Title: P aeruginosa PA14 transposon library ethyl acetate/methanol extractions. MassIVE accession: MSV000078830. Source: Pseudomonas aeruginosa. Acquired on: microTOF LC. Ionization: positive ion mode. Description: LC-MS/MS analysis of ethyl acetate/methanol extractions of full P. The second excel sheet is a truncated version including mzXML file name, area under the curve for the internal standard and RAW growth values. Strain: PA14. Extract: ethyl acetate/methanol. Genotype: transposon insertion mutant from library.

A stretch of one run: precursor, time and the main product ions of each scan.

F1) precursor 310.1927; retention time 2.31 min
strong (>30%): 244.173 70.069 147.117 217.137 120.085
medium (5-30%): 226.163 300.177 104.058 84.083 218.145 246.167 227.130 143.071 129.106 182.081 103.062 130.091 245.174 292.101 183.111 114.070 185.065 116.073 209.132 136.068 148.077 292.199 126.058

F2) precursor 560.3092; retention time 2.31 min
strong (>30%): 245.118
medium (5-30%): 169.102 141.105 392.186 120.085 246.127 217.134

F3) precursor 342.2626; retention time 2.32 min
strong (>30%): 229.159
medium (5-30%): 183.157 230.165 252.787 71.071 86.100 171.117 110.093 120.090
weak (<5%): 268.113 272.125 321.159 245.122 141.005 240.089

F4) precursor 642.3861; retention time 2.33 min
strong (>30%): 472.248 226.121 355.164
medium (5-30%): 455.217 258.107 357.176 198.129 356.173 358.178 115.091 375.198 497.276 473.240 312.156 426.239 241.088 385.169 338.135 373.171 412.184 230.122 406.216 268.164 171.114 199.122 301.102 327.173 459.927

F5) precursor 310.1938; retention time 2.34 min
strong (>30%): 244.170 70.070 217.140 147.115 120.085
medium (5-30%): 130.092 84.082 300.176 104.056 226.158 245.172 148.128 153.111 209.128 129.111 255.119 265.157 304.674 218.135 151.094 227.143 199.120 85.086 229.116 86.888 121.084 124.076
weak (<5%): 201.139

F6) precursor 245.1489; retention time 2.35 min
strong (>30%): 154.077
medium (5-30%): 120.087 153.067 134.844 125.065 70.069 103.062 148.093 106.073 170.101 155.088 171.067
weak (<5%): 104.067 172.096 98.063 243.091

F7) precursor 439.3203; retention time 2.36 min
strong (>30%): 183.153 211.147 326.209 229.158 86.100
medium (5-30%): 244.167 184.156 212.148 70.069 120.083 213.133 324.227 415.193 167.155 177.114 288.928 235.127 354.156 337.116 362.154 328.211 140.120 261.097 330.791 325.215 405.689 185.109 327.213

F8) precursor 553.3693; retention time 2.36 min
strong (>30%): 229.160 212.107 211.144
medium (5-30%): 325.188 440.246 239.143 267.137 309.159 183.150 343.197 244.159 326.202 308.169 284.165 70.067 184.110 394.262 195.083 423.240 377.224 535.455 221.149 168.076 266.152 310.151 411.190 143.086 228.142

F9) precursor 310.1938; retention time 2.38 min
strong (>30%): 244.170 217.136 147.118 84.083 120.086
medium (5-30%): 129.107 226.161 70.068 300.175 218.140 104.058 148.119 245.160 130.087 182.129 71.074 132.083 125.078 200.064 301.175 283.085
weak (<5%): 98.060 181.092 167.089 227.137 85.086 116.069 154.102

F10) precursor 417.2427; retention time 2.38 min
strong (>30%): 155.086 127.091
medium (5-30%): 156.086 217.135 70.068 218.135 274.156 229.154 263.143 116.077 262.137 264.143 114.090 120.082 153.083 248.066 160.102 193.120 322.137
weak (<5%): 171.067 201.139 331.173 244.170 245.142 128.091 146.114 240.208 283.074

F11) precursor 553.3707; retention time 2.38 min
strong (>30%): 229.157 212.107
medium (5-30%): 309.148 325.189 211.146 440.254 343.200 230.164 184.111 292.131 310.142 423.224 167.082 183.155 308.170 239.146 441.253 213.109 267.138 326.183 70.069 264.138
weak (<5%): 501.039 195.082 244.135 344.197 166.093 422.244

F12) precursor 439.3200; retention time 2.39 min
strong (>30%): 211.147 229.158 183.152 326.212 86.100 212.150
medium (5-30%): 230.161 255.174 70.069 342.148 244.168 358.162 201.131 332.160 213.140 327.227 107.053 240.129 308.211 197.082 285.126 167.155 252.148 190.032 207.122 227.104 256.111 296.123
